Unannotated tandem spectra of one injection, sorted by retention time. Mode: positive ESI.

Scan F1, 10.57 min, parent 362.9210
    mz[361.224]=235
    mz[361.180]=201
    mz[360.907]=98
    mz[360.220]=85
    mz[358.190]=145
    mz[347.087]=145
    mz[345.184]=162
    mz[344.246]=197
    mz[305.157]=154
    mz[263.813]=115
    mz[262.780]=162
    mz[243.059]=90
    mz[242.052]=530
    mz[240.053]=312
    mz[230.061]=372
    mz[226.945]=427
    mz[206.131]=184
    mz[194.086]=175
    mz[161.977]=111
    mz[158.961]=1000
    mz[104.964]=218

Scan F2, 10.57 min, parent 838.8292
    mz[836.738]=165
    mz[808.776]=165
    mz[707.237]=168
    mz[650.882]=177
    mz[575.416]=197
    mz[498.891]=287
    mz[472.886]=132
    mz[454.129]=168
    mz[437.179]=239
    mz[433.888]=242
    mz[432.910]=132
    mz[431.909]=139
    mz[430.911]=1000
    mz[430.760]=171
    mz[409.992]=145
    mz[404.919]=148
    mz[394.854]=139
    mz[382.161]=135
    mz[363.926]=165
    mz[362.921]=697
    mz[303.976]=177
    mz[299.007]=181
    mz[294.937]=406
    mz[226.947]=781
    mz[214.981]=190
    mz[194.113]=152
    mz[191.012]=161
    mz[158.967]=168

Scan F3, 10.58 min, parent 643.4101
    mz[641.321]=278
    mz[610.656]=288
    mz[607.257]=330
    mz[577.447]=245
    mz[577.222]=222
    mz[576.424]=967
    mz[575.414]=1000
    mz[556.859]=250
    mz[524.521]=292
    mz[466.860]=208
    mz[412.891]=302
    mz[394.739]=255
    mz[392.229]=212
    mz[370.873]=250
    mz[356.892]=274
    mz[352.918]=283
    mz[336.930]=226
    mz[322.859]=217
    mz[304.091]=311
    mz[301.086]=302
    mz[283.262]=236
    mz[253.171]=260
    mz[244.940]=217
    mz[243.942]=245
    mz[242.947]=245
    mz[200.949]=665
    mz[158.965]=222
    mz[134.999]=212

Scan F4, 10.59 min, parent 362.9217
    mz[362.918]=197
    mz[361.218]=355
    mz[361.142]=224
    mz[360.337]=342
    mz[358.405]=125
    mz[345.155]=138
    mz[329.107]=421
    mz[248.896]=513
    mz[247.150]=355
    mz[242.045]=309
    mz[240.046]=243
    mz[233.052]=303
    mz[232.060]=414
    mz[230.059]=401
    mz[229.065]=197
    mz[226.959]=118
    mz[165.138]=39
    mz[159.188]=125
    mz[158.964]=1000
    mz[135.113]=322
    mz[90.975]=651

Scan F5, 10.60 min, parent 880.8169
    mz[877.673]=381
    mz[812.504]=373
    mz[768.257]=397
    mz[711.631]=389
    mz[654.823]=389
    mz[566.885]=397
    mz[542.924]=349
    mz[540.877]=698
    mz[537.924]=349
    mz[476.185]=476
    mz[474.940]=373
    mz[474.896]=373
    mz[472.890]=659
    mz[430.909]=357
    mz[404.913]=580
    mz[401.941]=381
    mz[362.916]=1000
    mz[336.916]=381
    mz[332.916]=333
    mz[270.980]=349
    mz[265.955]=437
    mz[258.986]=492
    mz[226.947]=920
    mz[217.173]=325
    mz[200.948]=810
    mz[158.965]=413
    mz[135.007]=405
    mz[103.010]=548

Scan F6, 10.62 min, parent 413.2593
    mz[411.351]=171
    mz[401.163]=171
    mz[373.142]=185
    mz[371.690]=243
    mz[343.227]=275
    mz[343.180]=288
    mz[302.185]=27
    mz[301.138]=180
    mz[279.088]=279
    mz[274.136]=212
    mz[172.006]=167
    mz[151.125]=230
    mz[150.125]=1000
    mz[150.045]=297
    mz[140.958]=171
    mz[128.952]=180
    mz[116.055]=234
    mz[99.077]=257

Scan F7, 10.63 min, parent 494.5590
    mz[494.560]=1000
    mz[493.021]=10
    mz[492.875]=12
    mz[492.531]=7
    mz[492.304]=18
    mz[490.307]=7
    mz[489.527]=9
    mz[488.049]=9
    mz[487.904]=9
    mz[450.823]=12
    mz[411.230]=8
    mz[371.192]=13
    mz[357.165]=15
    mz[350.891]=16
    mz[338.872]=14
    mz[277.249]=10
    mz[271.100]=16
    mz[268.286]=10
    mz[242.285]=28
    mz[165.057]=14
    mz[137.060]=17
    mz[122.090]=7

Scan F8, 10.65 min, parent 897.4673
    mz[895.805]=416
    mz[893.864]=321
    mz[851.125]=328
    mz[768.335]=365
    mz[713.283]=314
    mz[678.323]=321
    mz[676.351]=453
    mz[675.359]=891
    mz[621.806]=307
    mz[621.300]=321
    mz[620.273]=883
    mz[619.287]=336
    mz[608.862]=387
    mz[581.058]=350
    mz[564.221]=1000
    mz[563.219]=803
    mz[557.872]=423
    mz[448.987]=350
    mz[422.866]=555
    mz[420.871]=518
    mz[415.171]=401
    mz[362.922]=365
    mz[265.977]=409
    mz[235.171]=365
    mz[227.958]=467
    mz[200.949]=365
    mz[150.123]=336
    mz[129.987]=365

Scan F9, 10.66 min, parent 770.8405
    mz[708.810]=217
    mz[692.857]=237
    mz[586.849]=237
    mz[571.427]=217
    mz[518.571]=294
    mz[514.812]=247
    mz[498.893]=242
    mz[472.912]=283
    mz[448.957]=196
    mz[447.895]=206
    mz[432.910]=263
    mz[431.173]=186
    mz[428.928]=211
    mz[420.859]=217
    mz[377.259]=222
    mz[369.124]=227
    mz[364.797]=186
    mz[363.923]=191
    mz[362.921]=969
    mz[296.953]=191
    mz[294.933]=593
    mz[232.904]=186
    mz[228.945]=206
    mz[227.951]=253
    mz[226.950]=1000
    mz[200.958]=201
    mz[158.964]=552
    mz[150.126]=294

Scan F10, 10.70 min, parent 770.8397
    mz[758.771]=128
    mz[751.471]=132
    mz[666.809]=108
    mz[583.378]=139
    mz[498.898]=178
    mz[476.876]=95
    mz[454.833]=106
    mz[430.979]=91
    mz[430.909]=434
    mz[396.878]=106
    mz[386.855]=145
    mz[369.881]=108
    mz[363.032]=111
    mz[362.924]=603
    mz[323.209]=137
    mz[315.216]=121
    mz[295.931]=113
    mz[295.134]=117
    mz[294.933]=328
    mz[242.083]=130
    mz[226.948]=1000
    mz[216.921]=113
    mz[209.079]=158
    mz[164.005]=130
    mz[159.965]=95
    mz[158.963]=102
    mz[151.127]=130
    mz[129.987]=102

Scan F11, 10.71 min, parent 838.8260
    mz[711.817]=138
    mz[634.876]=126
    mz[586.863]=165
    mz[566.888]=189
    mz[534.849]=210
    mz[498.897]=318
    mz[483.233]=129
    mz[472.895]=192
    mz[449.383]=165
    mz[437.873]=162
    mz[432.921]=126
    mz[431.902]=129
    mz[430.909]=1000
    mz[406.939]=135
    mz[401.933]=168
    mz[394.886]=171
    mz[363.919]=156
    mz[362.918]=943
    mz[309.991]=144
    mz[295.955]=150
    mz[294.935]=243
    mz[270.972]=150
    mz[237.773]=141
    mz[226.948]=543
    mz[200.946]=153
    mz[174.942]=156
    mz[158.959]=261
    mz[90.977]=195

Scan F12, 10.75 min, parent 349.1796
    mz[349.185]=1000
    mz[333.141]=182
    mz[280.093]=234
    mz[242.049]=195
    mz[241.148]=229
    mz[230.066]=134
    mz[198.037]=199
    mz[190.152]=173

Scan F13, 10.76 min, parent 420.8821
    mz[419.262]=423
    mz[419.231]=354
    mz[419.148]=369
    mz[418.262]=223
    mz[362.232]=415
    mz[353.268]=631
    mz[346.250]=323
    mz[341.261]=231
    mz[335.182]=438
    mz[321.152]=292
    mz[309.119]=254
    mz[292.950]=277
    mz[282.951]=323
    mz[251.082]=331
    mz[250.172]=469
    mz[240.915]=338
    mz[230.918]=331
    mz[226.944]=400
    mz[220.062]=485
    mz[217.073]=354
    mz[216.919]=1000
    mz[215.983]=516
    mz[207.126]=323
    mz[158.962]=916
    mz[150.971]=385
    mz[150.128]=315
    mz[136.056]=246
    mz[134.995]=354

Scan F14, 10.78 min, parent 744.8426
    mz[742.463]=187
    mz[650.863]=187
    mz[608.847]=183
    mz[472.894]=332
    mz[411.864]=179
    mz[406.941]=258
    mz[404.911]=440
    mz[401.934]=202
    mz[379.927]=194
    mz[378.901]=254
    mz[362.923]=287
    mz[359.857]=183
    mz[338.920]=164
    mz[336.921]=1000
    mz[310.924]=213
    mz[283.041]=164
    mz[273.089]=175
    mz[270.970]=336
    mz[268.948]=172
    mz[265.958]=470
    mz[230.928]=164
    mz[226.948]=687
    mz[205.083]=220
    mz[201.963]=216
    mz[200.948]=929
    mz[164.005]=164
    mz[135.001]=202
    mz[132.986]=205

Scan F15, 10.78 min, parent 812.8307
    mz[810.611]=189
    mz[810.384]=169
    mz[751.814]=154
    mz[682.804]=140
    mz[610.911]=238
    mz[608.867]=291
    mz[566.898]=148
    mz[542.915]=305
    mz[540.893]=456
    mz[540.863]=177
    mz[472.897]=323
    mz[469.932]=206
    mz[430.907]=140
    mz[410.847]=134
    mz[407.952]=169
    mz[405.952]=140
    mz[404.906]=189
    mz[294.936]=137
    mz[270.973]=259
    mz[265.953]=142
    mz[226.946]=529
    mz[207.994]=142
    mz[200.945]=201
    mz[158.959]=131
    mz[151.129]=265
    mz[150.971]=148
    mz[150.125]=1000
    mz[90.975]=160

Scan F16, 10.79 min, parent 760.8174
    mz[758.684]=397
    mz[686.851]=353
    mz[532.826]=327
    mz[523.915]=378
    mz[490.862]=404
    mz[472.877]=365
    mz[430.830]=327
    mz[422.935]=391
    mz[422.882]=481
    mz[421.999]=346
    mz[420.886]=442
    mz[378.884]=404
    mz[375.938]=429
    mz[362.923]=327
    mz[353.906]=385
    mz[352.952]=385
    mz[352.895]=833
    mz[294.936]=949
    mz[284.899]=506
    mz[245.074]=327
    mz[226.948]=1000
    mz[216.917]=346
    mz[200.945]=827
    mz[185.071]=359
    mz[174.950]=397
    mz[140.951]=391
    mz[120.962]=417
    mz[102.125]=417

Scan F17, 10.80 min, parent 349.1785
    mz[349.176]=1000
    mz[347.254]=252
    mz[345.887]=99
    mz[331.973]=21
    mz[305.167]=96
    mz[257.097]=117
    mz[237.764]=67
    mz[235.163]=124
    mz[208.136]=149
    mz[151.132]=160
    mz[150.121]=142
    mz[144.946]=174
    mz[121.059]=181

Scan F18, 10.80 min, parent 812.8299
    mz[791.023]=136
    mz[786.870]=141
    mz[732.826]=122
    mz[732.287]=128
    mz[676.894]=186
    mz[673.889]=133
    mz[612.295]=152
    mz[610.929]=146
    mz[610.899]=178
    mz[545.157]=173
    mz[542.924]=152
    mz[540.879]=165
    mz[498.899]=120
    mz[474.917]=271
    mz[472.897]=231
    mz[436.874]=144
    mz[404.915]=311
    mz[379.904]=122
    mz[344.922]=133
    mz[340.013]=168
    mz[336.931]=136
    mz[270.974]=133
    mz[226.951]=372
    mz[200.944]=149
    mz[151.128]=199
    mz[150.125]=1000
    mz[135.096]=122
    mz[90.975]=162

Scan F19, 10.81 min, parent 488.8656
    mz[456.248]=421
    mz[329.895]=239
    mz[315.131]=428
    mz[288.022]=308
    mz[283.088]=358
    mz[276.931]=251
    mz[270.989]=245
    mz[262.896]=258
    mz[257.088]=302
    mz[244.887]=264
    mz[241.920]=308
    mz[240.904]=346
    mz[236.875]=289
    mz[234.120]=245
    mz[226.951]=1000
    mz[218.086]=327
    mz[216.919]=585
    mz[213.112]=251
    mz[202.988]=283
    mz[200.947]=415
    mz[198.006]=340
    mz[197.973]=245
    mz[190.921]=277
    mz[162.944]=352
    mz[158.957]=547
    mz[149.011]=271
    mz[134.998]=547
    mz[129.984]=327

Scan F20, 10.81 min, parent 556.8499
    mz[554.867]=438
    mz[554.354]=394
    mz[546.822]=423
    mz[479.256]=321
    mz[410.928]=423
    mz[401.334]=314
    mz[351.977]=336
    mz[344.874]=350
    mz[322.894]=380
    mz[316.188]=555
    mz[283.329]=628
    mz[282.322]=343
    mz[265.964]=423
    mz[243.019]=328
    mz[240.913]=358
    mz[230.921]=358
    mz[226.948]=1000
    mz[221.111]=431
    mz[218.919]=394
    mz[216.917]=927
    mz[216.024]=350
    mz[200.947]=693
    mz[195.096]=321
    mz[158.963]=387
    mz[149.016]=569
    mz[148.938]=328
    mz[140.960]=350
    mz[134.997]=343

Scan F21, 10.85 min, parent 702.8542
    mz[699.947]=45
    mz[652.762]=46
    mz[647.429]=41
    mz[615.574]=41
    mz[556.850]=41
    mz[481.821]=41
    mz[481.158]=45
    mz[458.862]=46
    mz[432.868]=46
    mz[430.914]=43
    mz[383.874]=52
    mz[373.188]=41
    mz[367.035]=56
    mz[363.922]=44
    mz[362.926]=160
    mz[336.904]=41
    mz[295.011]=52
    mz[294.935]=253
    mz[278.908]=57
    mz[247.977]=54
    mz[227.950]=51
    mz[226.948]=1000
    mz[218.933]=48
    mz[205.089]=60
    mz[160.971]=51
    mz[158.961]=133
    mz[134.998]=47
    mz[134.103]=45

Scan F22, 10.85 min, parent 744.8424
    mz[717.046]=187
    mz[692.809]=264
    mz[674.809]=172
    mz[656.759]=194
    mz[609.805]=201
    mz[543.866]=238
    mz[514.871]=212
    mz[513.449]=165
    mz[475.252]=168
    mz[474.938]=194
    mz[406.952]=154
    mz[404.908]=718
    mz[401.931]=194
    mz[342.947]=172
    mz[336.925]=648
    mz[324.918]=179
    mz[299.055]=187
    mz[270.976]=414
    mz[268.935]=205
    mz[267.954]=157
    mz[265.959]=425
    mz[249.137]=176
    mz[244.980]=165
    mz[226.948]=916
    mz[200.948]=1000
    mz[200.126]=165
    mz[134.999]=209
    mz[90.975]=179

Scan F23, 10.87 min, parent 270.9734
    mz[257.116]=395
    mz[199.111]=447
    mz[195.085]=447
    mz[184.995]=342
    mz[158.185]=342
    mz[134.997]=1000
    mz[98.062]=649

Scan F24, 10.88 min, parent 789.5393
    mz[789.539]=940
    mz[787.568]=432
    mz[786.577]=474
    mz[742.756]=239
    mz[553.914]=226
    mz[446.903]=295
    mz[430.903]=256
    mz[421.880]=273
    mz[404.927]=222
    mz[380.945]=231
    mz[378.880]=248
    mz[359.318]=265
    mz[336.915]=235
    mz[326.894]=261
    mz[311.920]=248
    mz[310.919]=321
    mz[294.937]=239
    mz[270.966]=231
    mz[243.943]=252
    mz[242.966]=346
    mz[242.938]=231
    mz[227.950]=329
    mz[226.949]=1000
    mz[200.952]=231
    mz[184.069]=244
    mz[179.062]=252
    mz[158.962]=470
    mz[134.999]=231

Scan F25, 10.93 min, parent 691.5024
    mz[691.497]=1000
    mz[689.487]=514
    mz[689.137]=183
    mz[688.646]=169
    mz[590.378]=239
    mz[579.385]=208
    mz[554.865]=190
    mz[495.552]=166
    mz[434.904]=183
    mz[404.909]=232
    mz[362.933]=201
    mz[362.683]=172
    mz[356.727]=197
    mz[354.883]=187
    mz[352.901]=218
    mz[326.901]=190
    mz[310.927]=201
    mz[285.932]=187
    mz[284.909]=222
    mz[242.921]=215
    mz[227.959]=215
    mz[226.947]=813
    mz[218.918]=243
    mz[217.938]=190
    mz[216.920]=317
    mz[202.977]=190
    mz[200.951]=268
    mz[157.963]=260

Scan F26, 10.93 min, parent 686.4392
    mz[684.651]=266
    mz[684.401]=216
    mz[664.745]=353
    mz[643.182]=225
    mz[637.376]=202
    mz[615.835]=225
    mz[579.127]=261
    mz[571.870]=248
    mz[567.903]=234
    mz[540.880]=261
    mz[498.893]=271
    mz[483.890]=220
    mz[472.899]=206
    mz[440.956]=220
    mz[430.912]=266
    mz[414.846]=206
    mz[410.154]=206
    mz[358.876]=220
    mz[354.880]=206
    mz[336.924]=225
    mz[279.990]=316
    mz[276.928]=197
    mz[270.966]=468
    mz[226.950]=1000
    mz[200.951]=239
    mz[197.108]=261
    mz[158.960]=275
    mz[134.995]=261

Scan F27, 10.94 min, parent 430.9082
    mz[429.309]=104
    mz[351.301]=92
    mz[314.295]=26
    mz[311.284]=71
    mz[299.059]=95
    mz[295.090]=50
    mz[294.933]=81
    mz[279.104]=59
    mz[273.007]=59
    mz[226.946]=142
    mz[176.975]=64
    mz[161.024]=43
    mz[161.006]=76
    mz[159.965]=149
    mz[159.882]=50
    mz[158.963]=1000
    mz[157.822]=38
    mz[150.118]=61
    mz[135.080]=64
    mz[90.970]=107

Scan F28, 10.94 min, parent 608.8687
    mz[594.845]=84
    mz[535.793]=76
    mz[533.805]=76
    mz[472.782]=76
    mz[447.903]=99
    mz[429.101]=106
    mz[404.911]=99
    mz[341.144]=107
    mz[340.325]=75
    mz[336.923]=250
    mz[302.202]=76
    mz[301.210]=91
    mz[294.936]=84
    mz[284.302]=78
    mz[283.313]=97
    mz[273.001]=122
    mz[271.160]=73
    mz[270.979]=218
    mz[269.043]=106
    mz[265.961]=166
    mz[255.132]=86
    mz[226.947]=235
    mz[202.946]=88
    mz[201.956]=106
    mz[200.948]=1000
    mz[182.092]=80
    mz[135.003]=107
    mz[129.986]=75

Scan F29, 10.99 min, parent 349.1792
    mz[349.177]=1000
    mz[334.352]=132
    mz[275.119]=228
    mz[240.049]=193
    mz[226.033]=300
    mz[129.987]=223
    mz[107.962]=244

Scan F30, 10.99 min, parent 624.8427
    mz[623.335]=314
    mz[622.392]=278
    mz[622.004]=505
    mz[521.617]=278
    mz[480.935]=237
    mz[475.981]=273
    mz[474.862]=247
    mz[464.832]=227
    mz[425.185]=273
    mz[419.280]=253
    mz[404.903]=273
    mz[393.290]=314
    mz[385.170]=232
    mz[362.919]=258
    mz[343.121]=304
    mz[336.923]=253
    mz[321.234]=258
    mz[312.287]=273
    mz[308.913]=356
    mz[254.281]=294
    mz[247.983]=242
    mz[226.950]=1000
    mz[200.952]=655
    mz[158.965]=397
    mz[150.126]=242
    mz[134.996]=325
    mz[128.948]=309
    mz[90.975]=227

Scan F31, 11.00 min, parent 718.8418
    mz[614.779]=226
    mz[514.898]=274
    mz[482.521]=265
    mz[473.904]=257
    mz[466.864]=279
    mz[447.899]=270
    mz[446.891]=491
    mz[430.910]=226
    mz[398.866]=234
    mz[380.952]=221
    mz[378.912]=580
    mz[378.869]=323
    mz[376.892]=252
    mz[373.219]=212
    mz[362.917]=376
    mz[336.925]=420
    mz[313.068]=230
    mz[310.917]=518
    mz[294.932]=274
    mz[274.911]=217
    mz[270.972]=257
    mz[244.977]=332
    mz[243.942]=323
    mz[240.907]=208
    mz[226.946]=1000
    mz[200.950]=451
    mz[158.967]=425
    mz[150.133]=239

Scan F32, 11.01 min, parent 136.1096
    mz[136.109]=453
    mz[134.093]=336
    mz[133.085]=43
    mz[124.079]=38
    mz[122.089]=156
    mz[122.057]=30
    mz[121.086]=1000
    mz[120.156]=60
    mz[120.078]=511
    mz[119.073]=87
    mz[118.069]=43
    mz[115.052]=35
    mz[108.076]=43
    mz[107.068]=52
    mz[106.063]=289
    mz[105.062]=53
    mz[104.048]=35
    mz[103.052]=30
    mz[102.043]=30
    mz[94.064]=93
    mz[93.070]=41
    mz[93.055]=43
    mz[91.052]=33

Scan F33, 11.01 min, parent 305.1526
    mz[305.154]=1000
    mz[289.161]=350
    mz[212.234]=343
    mz[202.997]=371
    mz[173.101]=413
    mz[99.985]=189
    mz[91.048]=510

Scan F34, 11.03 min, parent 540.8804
    mz[538.764]=106
    mz[538.519]=66
    mz[538.468]=66
    mz[520.136]=72
    mz[515.612]=120
    mz[461.414]=65
    mz[398.870]=86
    mz[362.929]=111
    mz[291.226]=99
    mz[271.093]=84
    mz[270.969]=106
    mz[269.964]=100
    mz[268.929]=72
    mz[265.964]=73
    mz[256.957]=97
    mz[237.117]=124
    mz[230.924]=95
    mz[226.946]=81
    mz[213.013]=63
    mz[204.978]=90
    mz[202.980]=136
    mz[201.969]=82
    mz[200.949]=1000
    mz[197.966]=95
    mz[194.008]=106
    mz[172.110]=122
    mz[134.997]=81
    mz[129.984]=170

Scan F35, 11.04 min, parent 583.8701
    mz[581.471]=297
    mz[581.332]=348
    mz[567.230]=279
    mz[525.141]=354
    mz[474.896]=424
    mz[446.431]=316
    mz[409.888]=316
    mz[400.852]=285
    mz[395.855]=374
    mz[369.189]=405
    mz[362.910]=335
    mz[330.929]=291
    mz[328.887]=348
    mz[326.905]=297
    mz[312.325]=361
    mz[310.913]=297
    mz[301.196]=279
    mz[282.309]=304
    mz[273.297]=291
    mz[247.009]=380
    mz[245.937]=335
    mz[243.944]=386
    mz[242.921]=601
    mz[226.951]=1000
    mz[216.921]=323
    mz[174.950]=361
    mz[165.087]=405
    mz[136.005]=279

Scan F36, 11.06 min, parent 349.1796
    mz[349.177]=1000
    mz[347.251]=289
    mz[347.199]=380
    mz[232.054]=529
    mz[231.061]=397
    mz[226.032]=529
    mz[213.005]=430
    mz[191.100]=322
    mz[177.006]=314
    mz[176.070]=314
    mz[150.113]=149
    mz[136.107]=298

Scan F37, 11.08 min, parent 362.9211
    mz[361.214]=225
    mz[333.159]=321
    mz[295.083]=345
    mz[277.952]=163
    mz[275.198]=282
    mz[243.050]=244
    mz[242.055]=215
    mz[241.062]=230
    mz[240.048]=139
    mz[235.172]=191
    mz[233.052]=211
    mz[232.051]=321
    mz[230.053]=388
    mz[226.949]=483
    mz[201.788]=29
    mz[159.965]=239
    mz[158.962]=1000
    mz[130.166]=368
    mz[123.037]=249
    mz[90.974]=230

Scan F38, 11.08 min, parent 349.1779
    mz[349.182]=1000
    mz[347.204]=235
    mz[335.157]=181
    mz[334.159]=177
    mz[242.042]=235
    mz[219.089]=216
    mz[205.118]=39

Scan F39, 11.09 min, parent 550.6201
    mz[550.620]=1000
    mz[548.830]=122
    mz[547.637]=70
    mz[518.295]=60
    mz[488.388]=66
    mz[480.996]=95
    mz[422.821]=106
    mz[414.267]=93
    mz[378.330]=83
    mz[371.169]=72
    mz[346.135]=108
    mz[345.236]=66
    mz[345.192]=89
    mz[343.239]=73
    mz[336.941]=116
    mz[298.921]=101
    mz[293.097]=106
    mz[235.141]=66
    mz[230.924]=110
    mz[218.909]=104
    mz[209.980]=110
    mz[200.942]=85
    mz[198.957]=77
    mz[193.094]=95
    mz[158.965]=77
    mz[150.123]=112
    mz[129.980]=77
    mz[123.112]=116

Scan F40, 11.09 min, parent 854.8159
    mz[692.181]=227
    mz[672.789]=231
    mz[669.051]=211
    mz[650.851]=453
    mz[638.864]=211
    mz[591.307]=215
    mz[579.884]=206
    mz[514.869]=271
    mz[448.941]=437
    mz[446.905]=449
    mz[430.904]=385
    mz[427.166]=235
    mz[413.243]=243
    mz[404.914]=320
    mz[380.932]=259
    mz[378.906]=385
    mz[377.971]=263
    mz[375.927]=211
    mz[362.919]=292
    mz[336.918]=336
    mz[312.987]=215
    mz[309.987]=227
    mz[307.948]=215
    mz[242.924]=397
    mz[239.969]=308
    mz[226.948]=1000
    mz[184.071]=202
    mz[135.001]=271

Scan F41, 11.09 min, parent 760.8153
    mz[558.848]=309
    mz[488.854]=254
    mz[470.466]=287
    mz[456.869]=282
    mz[443.249]=287
    mz[441.294]=304
    mz[435.087]=282
    mz[434.892]=254
    mz[422.883]=287
    mz[420.882]=453
    mz[418.922]=260
    mz[354.884]=265
    mz[352.896]=569
    mz[336.919]=265
    mz[331.900]=260
    mz[301.200]=575
    mz[285.999]=293
    mz[284.903]=293
    mz[270.969]=470
    mz[265.960]=282
    mz[229.005]=381
    mz[227.952]=298
    mz[226.983]=260
    mz[226.945]=1000
    mz[216.923]=298
    mz[158.965]=840
    mz[134.998]=448
    mz[90.974]=282

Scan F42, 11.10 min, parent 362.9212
    mz[361.221]=213
    mz[313.212]=34
    mz[249.156]=337
    mz[242.048]=292
    mz[240.052]=320
    mz[230.051]=219
    mz[228.033]=281
    mz[227.031]=101
    mz[226.951]=281
    mz[202.167]=157
    mz[158.960]=1000
    mz[90.974]=348
    mz[51.895]=73

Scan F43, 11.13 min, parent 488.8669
    mz[487.354]=578
    mz[468.409]=345
    mz[456.261]=319
    mz[441.328]=431
    mz[418.323]=491
    mz[408.088]=319
    mz[357.140]=474
    mz[344.833]=440
    mz[330.875]=319
    mz[298.907]=379
    mz[285.128]=379
    mz[283.118]=302
    mz[262.896]=241
    mz[256.112]=328
    mz[240.923]=371
    mz[226.949]=500
    mz[222.900]=457
    mz[216.926]=552
    mz[200.950]=689
    mz[193.078]=388
    mz[175.034]=362
    mz[164.931]=500
    mz[162.934]=328
    mz[158.963]=1000
    mz[149.012]=535
    mz[135.000]=552
    mz[129.983]=422
    mz[90.975]=612

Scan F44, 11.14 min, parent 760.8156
    mz[693.805]=391
    mz[669.762]=421
    mz[626.798]=759
    mz[608.868]=414
    mz[557.865]=496
    mz[556.852]=662
    mz[554.406]=384
    mz[512.926]=504
    mz[498.895]=496
    mz[494.564]=368
    mz[490.884]=504
    mz[489.877]=684
    mz[488.868]=489
    mz[472.903]=444
    mz[430.905]=368
    mz[422.142]=459
    mz[420.884]=1000
    mz[363.919]=466
    mz[352.897]=384
    mz[343.113]=398
    mz[295.935]=451
    mz[294.933]=384
    mz[284.904]=368
    mz[270.979]=451
    mz[265.963]=602
    mz[226.947]=978
    mz[200.952]=459
    mz[158.959]=812

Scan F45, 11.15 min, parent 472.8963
    mz[471.311]=144
    mz[471.126]=199
    mz[470.884]=174
    mz[423.263]=189
    mz[345.118]=154
    mz[284.872]=229
    mz[276.931]=279
    mz[270.975]=159
    mz[268.113]=264
    mz[265.957]=214
    mz[257.158]=244
    mz[222.897]=199
    mz[214.156]=174
    mz[203.064]=244
    mz[200.949]=1000
    mz[198.032]=254
    mz[197.970]=224
    mz[178.096]=169
    mz[158.960]=254
    mz[139.081]=219
    mz[137.051]=289
    mz[135.016]=284
    mz[134.997]=657
    mz[129.983]=259
    mz[90.977]=264

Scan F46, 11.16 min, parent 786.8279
    mz[784.650]=359
    mz[753.878]=438
    mz[667.133]=375
    mz[583.878]=359
    mz[474.922]=406
    mz[466.860]=539
    mz[437.173]=406
    mz[432.298]=367
    mz[430.899]=898
    mz[425.214]=539
    mz[416.875]=359
    mz[404.912]=617
    mz[380.944]=602
    mz[378.905]=1000
    mz[362.908]=406
    mz[337.930]=430
    mz[336.922]=391
    mz[329.241]=375
    mz[325.162]=445
    mz[310.899]=359
    mz[294.943]=391
    mz[270.975]=500
    mz[268.925]=367
    mz[251.086]=398
    mz[244.974]=414
    mz[226.951]=617
    mz[184.071]=438
    mz[158.956]=484

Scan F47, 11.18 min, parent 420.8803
    mz[419.354]=356
    mz[419.265]=435
    mz[395.159]=530
    mz[351.118]=348
    mz[340.347]=209
    mz[316.199]=496
    mz[307.187]=356
    mz[291.219]=235
    mz[265.762]=244
    mz[240.926]=339
    mz[237.111]=409
    mz[226.945]=1000
    mz[222.900]=409
    mz[221.108]=443
    mz[218.912]=356
    mz[217.088]=522
    mz[216.917]=339
    mz[175.029]=469
    mz[162.931]=417
    mz[158.956]=374
    mz[107.964]=365

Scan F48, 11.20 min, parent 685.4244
    mz[685.427]=1000
    mz[682.565]=168
    mz[678.095]=127
    mz[640.132]=212
    mz[626.803]=159
    mz[620.506]=156
    mz[619.523]=124
    mz[548.746]=136
    mz[489.884]=133
    mz[461.885]=147
    mz[446.881]=127
    mz[444.073]=165
    mz[434.880]=159
    mz[423.173]=177
    mz[404.902]=162
    mz[402.923]=136
    mz[385.057]=133
    mz[366.894]=165
    mz[365.196]=180
    mz[293.288]=189
    mz[276.868]=130
    mz[253.073]=136
    mz[226.948]=454
    mz[216.920]=124
    mz[211.132]=171
    mz[193.067]=150
    mz[158.959]=215
    mz[134.999]=124

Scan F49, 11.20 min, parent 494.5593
    mz[494.558]=1000
    mz[492.107]=71
    mz[486.388]=66
    mz[456.316]=132
    mz[451.364]=192
    mz[428.211]=87
    mz[427.355]=105
    mz[405.211]=161
    mz[385.154]=89
    mz[375.144]=155
    mz[362.319]=92
    mz[357.129]=150
    mz[337.836]=95
    mz[331.168]=84
    mz[329.230]=113
    mz[310.924]=111
    mz[271.890]=126
    mz[252.042]=63
    mz[230.921]=95
    mz[226.949]=271
    mz[200.941]=137
    mz[195.057]=145
    mz[172.110]=137
    mz[158.963]=147
    mz[155.998]=147
    mz[150.123]=132
    mz[136.002]=105
    mz[103.127]=95

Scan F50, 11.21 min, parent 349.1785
    mz[349.180]=1000
    mz[347.202]=201
    mz[347.132]=207
    mz[240.062]=213
    mz[227.037]=241
    mz[226.033]=310
    mz[217.099]=259
    mz[164.934]=178

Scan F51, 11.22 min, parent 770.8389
    mz[638.849]=87
    mz[600.840]=82
    mz[583.859]=85
    mz[582.873]=96
    mz[566.888]=89
    mz[515.903]=96
    mz[498.882]=103
    mz[495.228]=78
    mz[481.114]=114
    mz[450.886]=85
    mz[432.915]=135
    mz[431.906]=114
    mz[430.905]=432
    mz[382.893]=84
    mz[366.654]=85
    mz[363.937]=128
    mz[362.923]=491
    mz[294.970]=114
    mz[294.935]=319
    mz[293.908]=80
    mz[232.891]=78
    mz[226.947]=1000
    mz[216.915]=91
    mz[200.947]=100
    mz[172.100]=114
    mz[158.960]=190
    mz[134.995]=89
    mz[129.988]=210

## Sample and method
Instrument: maXis
Sample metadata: run type: blank
Data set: CF sinusitis samples
